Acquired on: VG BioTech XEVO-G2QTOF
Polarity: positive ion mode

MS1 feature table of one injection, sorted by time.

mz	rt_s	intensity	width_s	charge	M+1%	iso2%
199.989	557	3.4e2	1	-	-	-
154.991	557	3.2e2	2	-	-	-
186.981	558	3.9e2	3	-	-	-
113.964	558	2.9e2	1	-	-	-
141.960	559	4.8e2	4	-	-	-
182.964	559	3.1e2	3	-	-	-
186.979	559	3.2e2	2	-	-	-
154.990	560	3.4e2	1	-	-	-
110.522	560	2.7e2	2	-	-	-
139.988	560	5.8e2	5	-	-	-
186.983	561	3.6e2	1	-	-	-
110.519	561	3.2e2	1	-	-	-
182.985	561	5.5e2	2	1	15	-
112.519	561	3.8e2	3	-	-	-
186.980	562	3.2e2	3	-	-	-
111.519	563	5.1e2	1	-	-	-
200.199	563	4.3e2	1	-	-	-
140.995	563	3.7e2	1	-	-	-
112.516	563	3.5e2	1	-	-	-
110.523	564	2.8e2	1	-	-	-
139.989	564	5.4e2	2	-	-	-
223.991	564	3.2e2	1	-	-	-
182.963	564	2.7e2	1	-	-	-
130.966	565	3.4e2	1	-	-	-
186.982	565	3.9e2	2	-	-	-
154.990	565	3.8e2	1	-	-	-
182.985	565	4.4e2	2	-	-	-
141.956	565	3.3e2	1	-	-	-
113.017	566	4.6e2	1	-	-	-
110.519	566	3.7e2	1	-	-	-
201.205	566	2.8e2	2	-	-	-
223.987	567	3.1e2	2	-	-	-
182.985	567	5.9e2	3	-	-	-
186.983	567	3.7e2	2	-	-	-
199.991	567	2.8e2	1	-	-	-
130.965	567	2.9e2	3	-	-	-
141.984	568	3.8e2	3	-	-	-
182.963	568	4.2e2	2	-	-	-
131.536	568	3.5e2	1	-	-	-
140.995	568	3.5e2	2	-	-	-
111.523	569	5.8e2	4	-	-	-
158.002	569	4.2e2	1	-	-	-
128.952	569	2.9e2	1	-	-	-
156.993	570	2.7e2	0	-	-	-
186.986	570	3.4e2	1	-	-	-
110.521	570	2.8e2	2	-	-	-
223.989	571	3.7e2	2	-	-	-
186.981	571	3.4e2	2	-	-	-
223.985	572	3.6e2	1	-	-	-
186.985	572	3.7e2	2	-	-	-
141.958	572	4.7e2	2	-	-	-
186.981	574	4.3e2	3	-	-	-
113.964	574	3.1e2	1	-	-	-
141.960	575	2.8e2	2	-	-	-
182.963	575	3.1e2	4	-	-	-
141.957	576	4.2e2	1	-	-	-
110.521	576	3.5e2	2	-	-	-
140.993	576	3.0e2	1	-	-	-
182.987	577	3.7e2	1	-	-	-
186.979	577	3.6e2	1	-	-	-
223.988	577	3.7e2	1	-	-	-
113.964	577	3.2e2	1	-	-	-
143.959	577	2.7e2	2	-	-	-
171.149	577	3.5e2	2	-	-	-
113.016	578	5.4e2	2	-	-	-
182.985	578	4.3e2	1	-	-	-
140.997	578	3.0e2	1	-	-	-
223.991	579	3.4e2	1	-	-	-
182.961	579	4.1e2	1	-	-	-
195.994	579	2.8e2	1	-	-	-
182.983	579	4.2e2	1	-	-	-
154.990	579	2.9e2	3	-	-	-
112.519	579	4.4e2	1	-	-	-
141.959	580	3.6e2	2	-	-	-
182.962	580	4.5e2	4	-	-	-
143.959	580	2.8e2	3	-	-	-
113.019	581	3.4e2	1	-	-	-
158.002	582	3.5e2	1	-	-	-
223.985	582	4.1e2	1	-	-	-
186.979	582	4.2e2	1	-	-	-
131.531	582	2.8e2	1	-	-	-
141.958	583	3.8e2	1	-	-	-
154.990	583	3.6e2	3	-	-	-
109.521	583	3.1e2	1	-	-	-
182.983	583	4.6e2	2	-	-	-
110.521	583	3.4e2	1	-	-	-
186.956	584	5.3e2	3	-	-	-
223.987	584	2.7e2	1	-	-	-
186.982	584	4.4e2	2	-	-	-
223.993	584	3.0e2	1	-	-	-
141.961	585	3.1e2	1	-	-	-
158.001	585	2.7e2	1	-	-	-
186.985	585	5.0e2	1	-	-	-
143.962	585	3.1e2	1	-	-	-
223.990	586	3.4e2	1	-	-	-
186.958	586	4.6e2	1	-	-	-
182.986	586	5.2e2	1	-	-	-
204.142	586	5.7e2	1	-	-	-
223.990	586	4.0e2	2	-	-	-
131.533	586	2.9e2	1	-	-	-
195.994	586	3.0e2	2	-	-	-
186.956	587	6.2e2	2	-	-	-
235.171	587	2.8e2	1	-	-	-
141.983	587	3.3e2	5	-	-	-
219.177	588	4.6e2	1	-	-	-
223.986	588	4.0e2	1	-	-	-
182.983	588	3.3e2	1	-	-	-
235.169	588	5.2e2	1	-	-	-
113.019	588	4.0e2	1	-	-	-
182.987	588	3.3e2	1	-	-	-
113.016	589	5.1e2	2	-	-	-
141.957	589	4.4e2	1	-	-	-
182.960	589	3.9e2	1	-	-	-
141.960	589	2.8e2	2	-	-	-
186.981	589	5.3e2	5	-	-	-
235.171	590	3.0e2	1	-	-	-
182.984	590	4.6e2	1	-	-	-
140.994	590	3.7e2	1	-	-	-
141.958	591	3.1e2	1	-	-	-
113.020	591	2.9e2	1	-	-	-
223.991	591	4.2e2	1	-	-	-
143.960	591	2.7e2	1	-	-	-
284.908	592	2.8e2	1	-	-	-
113.016	592	4.6e2	2	-	-	-
182.965	593	3.1e2	1	-	-	-
182.987	593	2.9e2	0	-	-	-
182.983	593	3.8e2	1	-	-	-
182.961	593	3.8e2	1	-	-	-
223.989	594	4.6e2	2	-	-	-
141.958	595	3.9e2	2	-	-	-
143.959	595	3.4e2	1	-	-	-
111.519	595	4.9e2	1	-	-	-
112.519	595	5.2e2	1	-	-	-
140.996	595	3.6e2	2	-	-	-
175.119	596	3.4e2	0	-	-	-
182.962	596	4.5e2	2	-	-	-
223.987	597	4.7e2	1	-	-	-
112.519	598	5.5e2	1	-	-	-
158.003	599	3.1e2	0	-	-	-
143.959	599	2.9e2	4	-	-	-
112.520	600	5.0e2	1	-	-	-
113.017	600	5.6e2	2	-	-	-
154.965	600	3.0e2	0	-	-	-
195.992	600	3.0e2	1	-	-	-
140.996	601	3.1e2	3	-	-	-
113.020	601	2.9e2	0	-	-	-
156.990	601	2.9e2	4	-	-	-
195.994	602	4.0e2	2	-	-	-
186.959	602	3.8e2	1	-	-	-
141.983	602	3.4e2	1	-	-	-
131.533	602	2.9e2	3	-	-	-
112.519	603	5.3e2	2	-	-	-
109.522	603	3.1e2	1	-	-	-
140.994	603	3.6e2	1	-	-	-
113.016	603	6.0e2	4	-	-	-
140.998	603	2.8e2	2	-	-	-
154.988	604	3.9e2	1	-	-	-
110.520	604	3.8e2	1	-	-	-
131.531	604	3.4e2	1	-	-	-
186.955	604	4.7e2	1	-	-	-
171.146	605	3.0e2	1	-	-	-
186.957	606	5.7e2	3	-	-	-
186.981	607	6.2e2	1	-	-	-
131.534	607	3.0e2	2	-	-	-
186.954	608	4.5e2	1	-	-	-
154.967	608	2.9e2	2	-	-	-
366.321	608	3.5e2	1	-	-	-
154.991	608	3.2e2	0	-	-	-
141.983	608	3.1e2	3	-	-	-
182.985	608	4.7e2	5	-	-	-
110.521	608	2.9e2	1	-	-	-
335.282	608	2.8e2	2	-	-	-
112.521	609	3.6e2	1	-	-	-
186.988	609	3.7e2	2	-	-	-
186.957	609	4.8e2	2	-	-	-
131.531	609	3.0e2	1	-	-	-
186.981	610	6.0e2	2	-	-	-
141.958	610	4.0e2	1	-	-	-
110.520	610	2.9e2	2	-	-	-
187.126	610	2.8e2	1	-	-	-
186.953	610	2.9e2	2	-	-	-
195.992	611	5.6e2	3	-	-	-
182.984	611	4.5e2	2	-	-	-
186.980	611	4.9e2	1	-	-	-
114.015	612	2.8e2	2	-	-	-
182.985	612	4.2e2	3	-	-	-
131.534	612	3.4e2	2	-	-	-
141.959	612	3.0e2	3	-	-	-
171.147	612	2.7e2	2	-	-	-
154.968	614	3.7e2	2	-	-	-
154.990	614	3.4e2	3	-	-	-
141.001	614	2.8e2	2	-	-	-
101.058	614	3.6e2	1	-	-	-
158.959	614	6.1e2	1	-	-	-
111.044	615	4.5e2	1	-	-	-
186.957	615	4.4e2	7	-	-	-
186.983	615	6.6e2	5	-	-	-
154.992	615	3.2e2	1	-	-	-
171.151	616	3.4e2	1	-	-	-
141.957	616	3.9e2	1	-	-	-
144.982	616	2.8e2	1	-	-	-
141.984	616	4.5e2	1	-	-	-
182.988	617	4.6e2	2	-	-	-
186.983	617	5.6e2	1	-	-	-
195.993	617	5.7e2	6	-	-	-
131.535	618	3.3e2	1	-	-	-
171.149	618	3.1e2	1	-	-	-
126.972	618	3.6e2	1	-	-	-
114.017	618	3.2e2	1	-	-	-
186.986	618	5.3e2	1	-	-	-
205.196	618	4.1e2	2	-	-	-
110.520	619	3.6e2	1	-	-	-
113.019	619	4.2e2	1	-	-	-
141.983	619	3.6e2	3	-	-	-
186.955	619	4.2e2	1	-	-	-
171.147	619	3.2e2	1	-	-	-
140.997	620	3.7e2	1	-	-	-
143.959	620	3.7e2	1	-	-	-
126.971	620	2.9e2	3	-	-	-
141.961	620	3.0e2	1	-	-	-
186.982	621	6.4e2	3	-	-	-
131.531	621	3.3e2	3	-	-	-
171.150	621	3.3e2	1	-	-	-
100.510	621	2.9e2	0	-	-	-
140.995	621	4.1e2	3	-	-	-
182.985	621	5.4e2	2	-	-	-
171.147	621	3.4e2	1	-	-	-
224.990	621	2.9e2	2	-	-	-
279.162	622	4.5e2	1	-	-	-
141.957	622	2.7e2	2	-	-	-
131.533	622	3.5e2	1	-	-	-
196.063	623	2.8e2	1	-	-	-
141.984	623	3.8e2	2	-	-	-
205.085	623	3.2e2	1	-	-	-
186.954	624	3.0e2	4	-	-	-
154.965	624	4.0e2	1	-	-	-
149.988	624	3.0e2	1	-	-	-
141.958	624	3.3e2	1	-	-	-
143.959	624	3.2e2	1	-	-	-
186.982	625	6.4e2	3	-	-	-
276.053	625	4.2e2	2	-	-	-
112.519	625	5.6e2	3	-	-	-
141.958	625	3.3e2	1	-	-	-
317.118	626	5.3e2	1	-	-	-
143.962	626	2.9e2	1	-	-	-
301.141	626	5.6e2	2	-	-	-
141.962	626	3.7e2	2	-	-	-
140.996	626	4.1e2	5	-	-	-
113.019	627	3.6e2	1	-	-	-
178.989	627	2.9e2	0	-	-	-
279.159	627	5.0e2	1	-	-	-
126.972	627	3.1e2	3	-	-	-
154.989	627	2.7e2	2	-	-	-
141.959	628	3.0e2	3	-	-	-
186.980	628	4.4e2	2	1	24	-
149.988	628	3.5e2	1	-	-	-
186.955	628	2.8e2	1	-	-	-
143.959	628	2.7e2	2	-	-	-
141.985	628	3.4e2	2	-	-	-
186.958	628	3.6e2	2	-	-	-
144.984	629	2.7e2	1	-	-	-
100.510	629	3.4e2	1	-	-	-
137.964	629	2.7e2	2	-	-	-
178.993	630	2.9e2	2	-	-	-
284.912	630	2.8e2	1	-	-	-
114.015	630	3.5e2	1	-	-	-
149.987	630	2.8e2	2	-	-	-
158.962	631	5.9e2	3	-	-	-
153.960	631	2.7e2	2	-	-	-
143.960	632	3.4e2	4	-	-	-
186.958	632	2.9e2	4	-	-	-
156.990	632	3.3e2	1	-	-	-
141.960	632	3.3e2	1	-	-	-
149.989	632	2.8e2	2	-	-	-
224.990	633	3.0e2	2	-	-	-
165.982	633	2.7e2	1	-	-	-
183.963	633	3.1e2	1	-	-	-
141.983	633	5.2e2	2	1	17	-
154.966	633	5.0e2	2	-	-	-
126.972	634	4.1e2	3	1	14	-
178.990	634	3.8e2	2	-	-	-
112.519	635	6.4e2	10	-	-	-
141.958	635	2.8e2	2	-	-	-
114.016	635	2.8e2	2	-	-	-
137.964	635	3.5e2	1	-	-	-
100.511	635	3.2e2	1	-	-	-
182.986	635	3.8e2	2	-	-	-
171.151	636	2.8e2	1	-	-	-
137.964	636	3.2e2	1	-	-	-
141.960	636	4.0e2	1	-	-	-
153.961	637	3.0e2	1	-	-	-
186.959	637	3.1e2	1	-	-	-
109.522	637	2.7e2	1	-	-	-
154.964	637	3.5e2	2	-	-	-
149.988	637	4.1e2	4	-	-	-
149.992	637	3.0e2	1	-	-	-
141.984	637	3.9e2	3	-	-	-
158.958	638	3.4e2	2	-	-	-
131.534	638	4.2e2	3	-	-	-
113.016	638	6.2e2	4	-	-	-
100.510	638	3.7e2	1	-	-	-
171.152	638	3.2e2	1	-	-	-
110.520	638	3.3e2	1	-	-	-
168.000	638	2.8e2	4	-	-	-
156.991	639	2.8e2	2	-	-	-
100.509	639	3.2e2	1	-	-	-
182.983	639	4.9e2	1	-	-	-
114.018	639	2.9e2	1	-	-	-
284.909	639	2.9e2	2	-	-	-
154.992	640	2.8e2	1	-	-	-
143.958	640	3.4e2	1	-	-	-
141.957	640	3.0e2	1	-	-	-
158.962	640	4.6e2	3	-	-	-
182.984	640	3.7e2	1	-	-	-
284.913	640	3.5e2	1	-	-	-
154.967	641	4.7e2	5	-	-	-
141.983	641	3.5e2	2	-	-	-
149.023	642	2.9e2	2	-	-	-
182.991	642	3.2e2	2	-	-	-
186.978	642	3.5e2	2	-	-	-
186.957	642	3.4e2	1	-	-	-
171.153	643	2.8e2	1	-	-	-
149.988	643	3.0e2	1	-	-	-
110.521	643	2.8e2	1	-	-	-
158.962	644	4.5e2	3	-	-	-
171.149	644	2.7e2	1	-	-	-
186.957	644	3.2e2	3	-	-	-
182.961	645	6.4e2	1	-	-	-
158.959	645	3.2e2	1	-	-	-
112.519	645	5.2e2	5	1	15	-
110.520	645	2.8e2	1	-	-	-
186.982	645	3.7e2	3	-	-	-
154.990	645	3.4e2	1	-	-	-
182.964	645	6.1e2	1	-	-	-
182.986	646	5.2e2	1	-	-	-
195.995	646	4.8e2	2	-	-	-
182.961	646	5.2e2	3	-	-	-
158.961	646	4.1e2	3	-	-	-
149.988	646	3.4e2	1	-	-	-
111.523	647	5.1e2	1	-	-	-
131.534	647	3.4e2	2	-	-	-
154.969	648	3.2e2	1	-	-	-
182.985	648	3.7e2	2	-	-	-
141.960	649	2.8e2	1	-	-	-
113.015	649	5.3e2	1	-	-	-
158.962	649	2.9e2	1	-	-	-
186.982	649	4.6e2	3	-	-	-
141.982	650	3.1e2	1	-	-	-
143.960	651	2.8e2	1	-	-	-
112.520	651	3.5e2	1	-	-	-
171.147	651	3.2e2	1	-	-	-
368.428	651	3.7e2	1	-	-	-
550.431	651	5.3e2	1	1	52	-
284.910	652	2.8e2	3	-	-	-
110.521	652	4.0e2	1	-	-	-
353.271	652	2.8e2	1	-	-	-
171.151	652	5.1e2	3	-	-	-
368.422	652	3.5e2	1	-	-	-
614.492	652	2.9e2	1	-	-	-
182.964	653	3.9e2	2	-	-	-
174.126	653	3.1e2	1	-	-	-
199.177	653	4.0e2	0	-	-	-
113.015	653	3.1e2	1	-	-	-
111.521	653	4.8e2	2	-	-	-
655.271	653	3.2e2	1	-	-	-
282.276	653	3.5e2	1	-	-	-
570.450	654	3.3e2	1	-	-	-
223.989	654	6.3e2	3	-	-	-
640.279	654	6.7e2	2	-	-	-
249.206	654	3.3e2	1	-	-	-
354.279	654	2.9e2	1	-	-	-
571.598	654	4.3e2	1	-	-	-
693.622	654	4.7e2	1	-	-	-
139.988	654	4.4e2	2	-	-	-
404.238	654	3.2e2	1	-	-	-
146.981	654	5.2e2	1	-	-	-
571.603	654	4.8e2	1	-	-	-
182.960	654	3.6e2	2	-	-	-
111.524	654	3.5e2	1	-	-	-
361.222	654	3.0e2	1	-	-	-
570.595	654	6.0e2	1	-	-	-
338.336	654	4.7e2	2	-	-	-
546.401	654	3.7e2	1	-	-	-
657.291	654	2.8e2	3	-	-	-
614.483	654	4.7e2	1	-	-	-
622.470	654	3.1e2	1	-	-	-
329.156	655	5.4e2	3	-	-	-
482.410	655	2.9e2	1	1	29	-
377.321	655	2.8e2	2	1	37	-
391.289	655	5.7e2	1	-	-	-
354.293	655	3.0e2	0	-	-	-
207.161	655	2.8e2	2	-	-	-
599.644	655	5.1e2	2	-	-	-
279.158	655	3.9e2	2	-	-	-
179.064	655	2.8e2	1	-	-	-
150.028	655	2.8e2	1	-	-	-
223.991	656	2.9e2	3	-	-	-
242.250	656	2.7e2	1	-	-	-
282.279	656	5.8e2	3	-	-	-
655.276	656	5.8e2	2	-	-	-
